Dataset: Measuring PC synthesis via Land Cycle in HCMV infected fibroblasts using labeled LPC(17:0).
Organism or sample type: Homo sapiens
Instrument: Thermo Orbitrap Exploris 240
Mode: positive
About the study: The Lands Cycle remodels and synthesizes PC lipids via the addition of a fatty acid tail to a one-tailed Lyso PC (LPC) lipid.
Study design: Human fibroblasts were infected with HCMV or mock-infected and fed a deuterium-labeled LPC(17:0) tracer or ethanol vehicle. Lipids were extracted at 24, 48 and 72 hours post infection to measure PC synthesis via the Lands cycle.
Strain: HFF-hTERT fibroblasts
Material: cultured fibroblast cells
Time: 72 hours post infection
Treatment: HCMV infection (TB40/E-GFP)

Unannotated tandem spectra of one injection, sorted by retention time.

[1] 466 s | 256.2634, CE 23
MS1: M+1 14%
256.2632   100

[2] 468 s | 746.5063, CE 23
184.0732   100 / 185.0770   4 / 605.5442   3 / 703.4648   1 / 746.5035   62

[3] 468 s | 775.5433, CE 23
164.0083   2 / 184.0732   100 / 185.0770   12 / 385.2742   2 / 634.5234   2 / 732.5008   7
775.5401   4

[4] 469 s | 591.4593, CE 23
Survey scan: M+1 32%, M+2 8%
591.4583   100

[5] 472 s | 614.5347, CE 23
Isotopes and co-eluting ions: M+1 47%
111.9737   8 / 167.9474   8 / 189.9746   8 / 228.9630   16 / 288.1040   8 / 288.2661   8
348.0262   8 / 358.0690   9 / 369.3013   8 / 397.3326   24 / 425.3617   58 / 453.3934   40
555.8937   9 / 614.5313   100

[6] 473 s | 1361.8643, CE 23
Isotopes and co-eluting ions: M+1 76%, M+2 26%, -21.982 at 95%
1361.8650   100

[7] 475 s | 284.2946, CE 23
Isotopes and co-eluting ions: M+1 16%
284.2944   100

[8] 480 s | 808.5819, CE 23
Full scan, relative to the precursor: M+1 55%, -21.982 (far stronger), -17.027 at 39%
86.0964   9 / 146.9817   12 / 164.0078   2 / 184.0733   49 / 603.5342   7 / 625.5152   42
625.5711   5 / 667.5505   2 / 740.5514   2 / 748.5609   3 / 749.5021   60 / 749.5574   8
750.5064   3 / 808.5751   100

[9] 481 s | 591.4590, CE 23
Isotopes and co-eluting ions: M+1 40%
228.9699   1 / 591.4584   100

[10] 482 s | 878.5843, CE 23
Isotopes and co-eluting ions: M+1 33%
146.9817   2 / 605.5496   1 / 627.5309   7 / 751.5231   26 / 752.5256   1 / 810.5967   100
811.6002   5

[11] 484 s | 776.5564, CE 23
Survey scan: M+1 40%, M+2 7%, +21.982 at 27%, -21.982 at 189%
120.9660   3 / 164.0084   23 / 184.0733   100 / 185.0768   9 / 186.0776   3 / 385.2739   3
493.2674   3 / 613.5550   5 / 635.5350   12 / 652.5323   4 / 653.5471   3 / 733.5130   79
734.5181   3 / 776.5482   88

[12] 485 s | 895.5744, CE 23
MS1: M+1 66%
146.9816   2 / 627.5306   5 / 751.5225   23 / 752.5275   1 / 810.5966   100 / 811.5992   5
827.5776   2 / 837.6119   1

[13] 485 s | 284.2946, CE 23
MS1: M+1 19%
284.2946   100

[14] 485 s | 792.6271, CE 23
86.0966   3 / 164.0088   3 / 184.0733   100 / 185.0769   30 / 186.0777   28 / 187.0809   6
605.5493   2 / 606.5532   4 / 607.5563   15 / 609.5211   3 / 651.5323   8 / 733.5125   29
749.4981   7 / 792.6196   25

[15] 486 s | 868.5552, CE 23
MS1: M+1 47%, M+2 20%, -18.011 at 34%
146.9817   1 / 207.9982   3 / 627.5300   5 / 683.5937   2 / 751.5228   23 / 783.5689   5
800.5435   1 / 808.5818   2 / 810.5965   100 / 811.6017   3 / 818.5665   1 / 868.5566   5

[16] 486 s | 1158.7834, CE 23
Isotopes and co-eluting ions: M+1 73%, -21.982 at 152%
996.7289   1 / 1158.7830   100

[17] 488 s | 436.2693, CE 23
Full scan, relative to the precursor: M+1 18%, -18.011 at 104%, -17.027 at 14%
59.9638   49 / 76.8923   43 / 103.0477   45 / 202.0660   100 / 247.9814   44 / 295.3161   47
413.4516   46

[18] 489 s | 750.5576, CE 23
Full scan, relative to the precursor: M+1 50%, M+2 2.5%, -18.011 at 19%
88.1120   100 / 146.9819   1 / 184.0733   1 / 551.3266   4 / 607.3907   13 / 627.5308   3
663.4524   18

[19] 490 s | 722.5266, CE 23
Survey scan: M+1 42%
184.0732   6 / 185.0770   2 / 228.9668   1 / 495.2657   2 / 551.3279   17 / 607.3904   62
608.3950   1 / 663.4528   100 / 664.4559   2 / 722.5259   6

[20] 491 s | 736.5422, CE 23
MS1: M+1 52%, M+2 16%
83.0621   3 / 89.0165   3 / 149.1928   3 / 184.0734   58 / 185.0772   14 / 186.0777   7
268.2903   4 / 440.7785   3 / 551.3290   15 / 607.3906   59 / 608.3954   4 / 663.4531   100

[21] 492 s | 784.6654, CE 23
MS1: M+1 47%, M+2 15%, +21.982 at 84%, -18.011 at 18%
86.0965   2 / 146.9817   4 / 184.0733   100 / 185.0768   2 / 207.9982   4 / 264.2683   17
574.5922   2 / 579.5292   1 / 586.5914   5 / 601.5124   5 / 604.6023   13 / 643.5647   4
725.5043   13 / 766.6540   9

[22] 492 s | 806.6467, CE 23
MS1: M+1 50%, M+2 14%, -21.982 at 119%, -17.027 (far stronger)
184.0733   2 / 747.4947   1 / 806.6467   100

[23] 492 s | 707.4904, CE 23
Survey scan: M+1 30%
184.0733   100 / 185.0775   15 / 228.9631   6 / 230.1739   5 / 350.8672   5 / 544.0449   5
607.3897   9 / 663.4510   10

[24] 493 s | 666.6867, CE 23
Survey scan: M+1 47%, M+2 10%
102.1276   14 / 202.0895   8 / 299.3039   5 / 309.3293   6 / 327.3374   8 / 496.2684   6
497.2715   13 / 498.2741   18 / 553.3334   48 / 554.3371   64 / 565.5656   68 / 609.3975   32
610.3999   100 / 611.4034   11

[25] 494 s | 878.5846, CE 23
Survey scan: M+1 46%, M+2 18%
146.9817   2 / 605.5486   1 / 627.5322   6 / 751.5225   28 / 810.5961   100 / 811.6008   3

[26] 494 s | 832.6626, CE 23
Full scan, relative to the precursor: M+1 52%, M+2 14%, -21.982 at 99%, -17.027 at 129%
184.0734   1 / 832.6616   100

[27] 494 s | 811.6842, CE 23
86.0965   4 / 146.9817   8 / 184.0732   100 / 207.9984   2 / 264.2684   6 / 265.2718   4
606.5525   4 / 613.6105   3 / 627.5317   4 / 628.5347   19 / 631.6204   7 / 751.5220   3
752.5259   36 / 793.6726   6

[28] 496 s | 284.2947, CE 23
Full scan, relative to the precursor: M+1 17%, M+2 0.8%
284.2945   100

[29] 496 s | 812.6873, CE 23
86.0964   1 / 146.9818   1 / 184.0732   100 / 185.0768   3 / 207.9981   7 / 605.5498   2
627.5314   2 / 629.5382   3 / 753.5276   5 / 794.6719   1

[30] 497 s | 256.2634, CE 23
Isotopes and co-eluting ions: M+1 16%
256.2631   100

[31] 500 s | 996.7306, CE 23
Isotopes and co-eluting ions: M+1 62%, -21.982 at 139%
996.7311   100

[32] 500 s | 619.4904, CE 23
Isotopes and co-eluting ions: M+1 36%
619.4890   100

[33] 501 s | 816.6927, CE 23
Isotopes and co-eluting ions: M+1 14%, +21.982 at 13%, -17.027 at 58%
184.0732   100 / 185.0769   28 / 186.0777   17 / 187.0814   1 / 631.5640   3

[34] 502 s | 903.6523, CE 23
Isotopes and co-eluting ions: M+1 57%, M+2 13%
652.5988   6 / 776.5916   48 / 777.6022   2 / 818.5622   1 / 835.6650   100 / 836.6762   4
903.6406   5

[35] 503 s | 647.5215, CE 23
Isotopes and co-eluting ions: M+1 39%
647.5195   100

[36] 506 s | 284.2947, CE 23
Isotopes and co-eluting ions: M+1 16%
284.2946   100

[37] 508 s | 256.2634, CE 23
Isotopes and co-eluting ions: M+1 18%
256.2632   100

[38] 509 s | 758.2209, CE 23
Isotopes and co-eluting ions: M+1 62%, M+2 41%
149.0448   13 / 184.0733   100 / 221.0843   17 / 225.0430   9 / 239.0949   17 / 281.0508   43
295.1029   10 / 299.0616   90 / 341.0179   15 / 355.0699   40 / 359.0284   34 / 415.0364   41
429.0884   57 / 503.1071   54

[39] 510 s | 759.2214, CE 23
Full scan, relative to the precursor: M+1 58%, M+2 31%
184.0732   100 / 221.0842   7 / 281.0507   16 / 299.0615   31 / 300.0621   15 / 355.0696   15
356.0698   11 / 359.0284   9 / 415.0365   11 / 416.0369   11 / 429.0882   14 / 430.0890   19
503.1066   9 / 504.1077   20

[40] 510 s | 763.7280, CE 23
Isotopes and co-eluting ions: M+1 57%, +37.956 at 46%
100.1120   3 / 102.1277   46 / 167.2003   3 / 184.0733   100 / 185.0769   16 / 186.0780   9
199.2267   2 / 380.3528   5 / 467.3746   3 / 491.3699   3 / 575.5024   4 / 578.5223   7
607.3910   7 / 663.4536   8

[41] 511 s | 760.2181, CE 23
184.0733   100 / 281.0513   1 / 299.0618   3 / 300.0629   1 / 301.0594   1 / 355.0705   1
417.0344   1 / 429.0894   1 / 431.0870   1 / 505.1055   2

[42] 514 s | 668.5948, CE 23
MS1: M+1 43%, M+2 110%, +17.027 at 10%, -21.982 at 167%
644.5866   1 / 668.5944   100

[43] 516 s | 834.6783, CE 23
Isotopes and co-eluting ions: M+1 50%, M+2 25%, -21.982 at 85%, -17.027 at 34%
184.0734   1 / 747.4897   1 / 776.5911   1 / 834.6772   100

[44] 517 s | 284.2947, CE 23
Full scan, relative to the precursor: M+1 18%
284.2945   100

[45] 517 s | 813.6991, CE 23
184.0731   100 / 264.2682   2 / 265.2720   1 / 615.6270   1 / 633.6357   4 / 795.6859   3
813.6898   3

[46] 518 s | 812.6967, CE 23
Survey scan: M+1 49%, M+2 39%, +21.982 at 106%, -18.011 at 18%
184.0732   100 / 185.0769   9 / 264.2687   1 / 265.2723   1 / 629.5504   1 / 634.6390   2
673.6116   1 / 796.6863   2

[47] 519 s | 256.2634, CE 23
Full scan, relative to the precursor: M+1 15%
256.2631   100

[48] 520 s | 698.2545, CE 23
74.0423   12 / 102.1279   28 / 202.0779   100 / 203.0819   16 / 221.0846   37 / 225.0434   30
228.9689   19 / 239.0956   50 / 295.1031   46 / 369.1232   44 / 386.4501   13 / 496.5990   14
626.7668   14

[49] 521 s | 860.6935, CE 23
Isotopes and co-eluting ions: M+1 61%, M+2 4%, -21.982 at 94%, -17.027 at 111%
184.0732   1 / 773.5030   1 / 860.6923   100

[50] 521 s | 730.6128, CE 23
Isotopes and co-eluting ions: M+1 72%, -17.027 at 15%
89.9288   7 / 115.1261   6 / 178.2282   7 / 184.0734   100 / 228.9718   8 / 339.2891   8
642.8997   7

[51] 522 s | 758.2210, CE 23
184.0732   100 / 221.0847   6 / 239.0943   7 / 281.0512   13 / 299.0616   27 / 339.2889   12
341.0181   4 / 355.0702   15 / 359.0289   13 / 367.3205   16 / 395.3518   11 / 415.0360   16
429.0886   20 / 503.1072   17

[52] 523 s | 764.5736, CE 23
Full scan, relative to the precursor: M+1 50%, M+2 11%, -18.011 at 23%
85.1012   3 / 102.1277   100 / 184.0733   12 / 185.0776   4 / 228.9649   2 / 399.3625   2
467.3749   12 / 491.3723   14 / 500.3945   5 / 551.3315   3 / 575.5064   9 / 607.3914   17
640.6021   6 / 663.4540   25

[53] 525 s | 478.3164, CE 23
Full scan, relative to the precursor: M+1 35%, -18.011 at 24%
51.0852   91 / 70.7472   96 / 76.2231   92 / 83.7764   97 / 169.3899   85 / 178.9828   94
371.5859   96 / 390.4766   100

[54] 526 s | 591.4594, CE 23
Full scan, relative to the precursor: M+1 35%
591.4587   100 / 591.5292   4

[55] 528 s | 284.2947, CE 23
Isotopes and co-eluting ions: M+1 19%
284.2944   100

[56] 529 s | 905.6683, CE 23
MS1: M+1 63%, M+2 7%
102.1278   1 / 184.0734   2 / 202.0893   1 / 355.0702   1 / 429.0892   2 / 654.6135   7
778.6068   50 / 779.6092   4 / 837.6801   100 / 838.6895   8 / 847.6022   1 / 905.6568   4

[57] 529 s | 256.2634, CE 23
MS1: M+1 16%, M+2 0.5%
256.2632   100

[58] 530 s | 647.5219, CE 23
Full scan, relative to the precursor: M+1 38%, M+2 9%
264.2686   1 / 647.5207   100

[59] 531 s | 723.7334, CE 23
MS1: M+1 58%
93.9735   37 / 195.8346   39 / 228.9681   53 / 387.9641   38 / 589.7973   40 / 599.5027   100
664.4572   79

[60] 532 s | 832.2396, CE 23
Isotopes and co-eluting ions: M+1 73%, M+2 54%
149.0449   6 / 184.0734   11 / 221.0844   16 / 225.0430   5 / 239.0948   13 / 281.0511   13
295.1031   5 / 299.0617   27 / 355.0699   100 / 359.0285   8 / 415.0364   15 / 429.0887   15
503.1074   10 / 789.5761   4

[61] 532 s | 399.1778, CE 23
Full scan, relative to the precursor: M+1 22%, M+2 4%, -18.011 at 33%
57.0699   1 / 81.0699   1 / 116.1069   1 / 127.1117   1 / 128.1150   1 / 134.1175   2
155.1439   1 / 380.3525   1 / 381.3549   1 / 399.1775   100

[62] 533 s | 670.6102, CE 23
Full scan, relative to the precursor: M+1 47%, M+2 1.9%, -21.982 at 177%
670.6096   100

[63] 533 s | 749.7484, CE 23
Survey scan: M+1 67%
88.1122   50 / 157.8573   15 / 184.0730   100 / 185.0766   20 / 228.9677   16 / 420.7432   14
421.4127   14 / 498.9124   11 / 607.3946   14 / 625.5151   12 / 663.4537   16

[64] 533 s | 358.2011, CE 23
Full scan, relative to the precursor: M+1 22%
350.9860   45 / 358.2016   100

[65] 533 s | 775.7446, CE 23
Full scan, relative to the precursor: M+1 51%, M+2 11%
86.0964   3 / 102.1277   75 / 105.0987   3 / 184.0733   100 / 185.0766   19 / 379.3066   3
403.2122   3 / 438.4093   3 / 549.9352   3 / 600.0862   3 / 652.6042   5 / 718.5930   4
764.9987   3 / 770.5872   4

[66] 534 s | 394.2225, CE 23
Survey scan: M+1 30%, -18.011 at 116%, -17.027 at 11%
123.8656   47 / 166.9338   48 / 202.0895   100 / 292.1197   57 / 376.4179   60 / 386.6909   47

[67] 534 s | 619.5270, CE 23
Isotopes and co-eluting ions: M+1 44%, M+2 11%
619.5301   100

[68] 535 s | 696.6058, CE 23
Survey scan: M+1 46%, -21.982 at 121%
77.0201   1 / 83.0667   1 / 157.9272   1 / 234.2056   1 / 311.2957   1 / 317.8681   1
328.2852   1 / 334.9496   1 / 457.4221   1 / 696.6068   100

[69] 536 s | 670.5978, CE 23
481.4237   100

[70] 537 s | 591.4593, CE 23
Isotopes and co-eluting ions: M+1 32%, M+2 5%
537.5267   1 / 591.4583   100

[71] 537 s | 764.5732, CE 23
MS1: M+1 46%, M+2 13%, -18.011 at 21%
85.1013   5 / 90.1090   2 / 102.1277   100 / 184.0734   6 / 244.7796   2 / 491.3743   3
500.3968   3 / 551.3279   2 / 575.5008   2 / 607.3899   13 / 663.4536   21

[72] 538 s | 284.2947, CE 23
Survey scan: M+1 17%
284.2945   100

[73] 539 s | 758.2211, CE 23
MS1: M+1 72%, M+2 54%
149.0449   5 / 184.0733   100 / 221.0849   6 / 225.0428   5 / 228.9643   4 / 239.0958   7
281.0506   16 / 299.0617   39 / 341.0185   9 / 355.0702   23 / 359.0282   17 / 415.0371   17
429.0884   22 / 503.1078   20

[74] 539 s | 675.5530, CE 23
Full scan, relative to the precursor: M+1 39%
262.2528   1 / 675.5521   100

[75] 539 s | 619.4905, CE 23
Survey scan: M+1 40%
166.1161   1 / 202.0895   1 / 242.8511   1 / 264.2686   1 / 265.2711   1 / 370.4098   1
403.8746   1 / 610.8001   1 / 619.4834   100

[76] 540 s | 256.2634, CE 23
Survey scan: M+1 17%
256.2631   100

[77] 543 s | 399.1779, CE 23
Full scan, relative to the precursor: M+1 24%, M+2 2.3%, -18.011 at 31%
57.0699   1 / 116.1070   1 / 127.1116   1 / 128.1149   1 / 134.1174   2 / 380.3535   1
381.3536   1 / 399.1774   100

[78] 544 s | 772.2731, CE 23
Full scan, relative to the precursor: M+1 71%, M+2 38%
149.0448   4 / 184.0734   100 / 215.8474   3 / 221.0842   32 / 225.0436   12 / 239.0953   31
295.1033   41 / 299.0614   15 / 313.1141   4 / 355.0707   6 / 366.7973   3 / 369.1223   31
381.0161   3 / 674.3534   3

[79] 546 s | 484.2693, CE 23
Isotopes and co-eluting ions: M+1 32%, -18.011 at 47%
57.0404   5 / 89.0597   6 / 107.9673   7 / 133.0860   9 / 168.8155   4 / 228.9577   6
228.9698   7 / 357.7347   5 / 399.1790   10 / 467.3568   8 / 484.2749   100

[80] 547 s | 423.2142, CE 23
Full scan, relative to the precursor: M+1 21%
69.0740   1 / 89.0595   2 / 149.8504   1 / 246.1134   1 / 404.1605   1 / 423.2140   100

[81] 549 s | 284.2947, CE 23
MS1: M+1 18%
284.2944   100

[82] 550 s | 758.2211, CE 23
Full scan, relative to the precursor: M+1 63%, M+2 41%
149.0450   9 / 184.0733   100 / 202.0894   4 / 221.0849   10 / 225.0432   5 / 239.0943   12
281.0507   29 / 299.0617   50 / 341.0182   12 / 355.0697   20 / 359.0287   17 / 415.0371   27
429.0884   34 / 503.1075   32

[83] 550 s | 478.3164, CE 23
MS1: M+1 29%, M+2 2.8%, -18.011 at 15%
85.9938   16 / 122.1039   16 / 124.0074   16 / 128.0248   16 / 150.0747   18 / 202.0782   100
352.8387   16 / 363.0171   16

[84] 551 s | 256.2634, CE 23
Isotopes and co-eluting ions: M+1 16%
256.2632   100

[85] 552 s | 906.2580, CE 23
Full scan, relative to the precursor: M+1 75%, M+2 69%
184.0736   8 / 202.0777   9 / 221.0845   27 / 225.0429   12 / 239.0950   21 / 281.0509   13
295.1032   9 / 299.0616   29 / 341.0177   13 / 355.0701   100 / 359.0285   28 / 415.0370   13
429.0889   100 / 837.6793   12

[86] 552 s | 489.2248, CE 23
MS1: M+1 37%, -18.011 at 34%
70.9054   1 / 73.8957   1 / 83.9620   1 / 86.1073   1 / 114.1300   1 / 202.0774   4
252.0673   1 / 300.2438   1 / 314.7651   1 / 377.1870   4 / 418.9960   1 / 420.8427   1
433.2519   4 / 489.2256   100

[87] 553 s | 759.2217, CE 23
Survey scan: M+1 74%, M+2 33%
184.0733   100 / 202.0775   13 / 281.0518   8 / 299.0617   22 / 300.0620   11 / 355.0703   7
356.0709   8 / 359.0282   6 / 415.0372   9 / 416.0361   10 / 429.0885   10 / 430.0886   13
503.1078   7 / 504.1086   17

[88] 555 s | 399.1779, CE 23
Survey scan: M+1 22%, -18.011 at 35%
81.0700   1 / 116.1069   1 / 127.1116   1 / 134.1177   2 / 380.3517   1 / 381.3544   1
399.1776   100

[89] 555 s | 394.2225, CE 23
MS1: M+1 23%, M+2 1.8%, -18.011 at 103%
218.2406   46 / 228.9675   100 / 235.1106   67 / 269.8494   47 / 276.8283   56 / 321.0990   49
356.9911   54

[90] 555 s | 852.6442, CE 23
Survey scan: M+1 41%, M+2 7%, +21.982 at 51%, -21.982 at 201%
102.1275   9 / 120.9658   8 / 164.0083   54 / 184.0733   64 / 689.6448   12 / 711.5525   3
711.6243   42 / 712.6174   3 / 729.6340   3 / 793.6270   4 / 809.5153   4 / 809.6019   51
810.5989   4 / 852.6392   100

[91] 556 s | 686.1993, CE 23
221.0842   8 / 228.9604   10 / 239.0948   15 / 299.0624   9 / 355.0706   21 / 356.0712   16
357.0679   27 / 359.0289   21 / 360.0291   12 / 361.0265   15 / 429.0881   44 / 430.0882   26
431.0864   100 / 686.2028   15
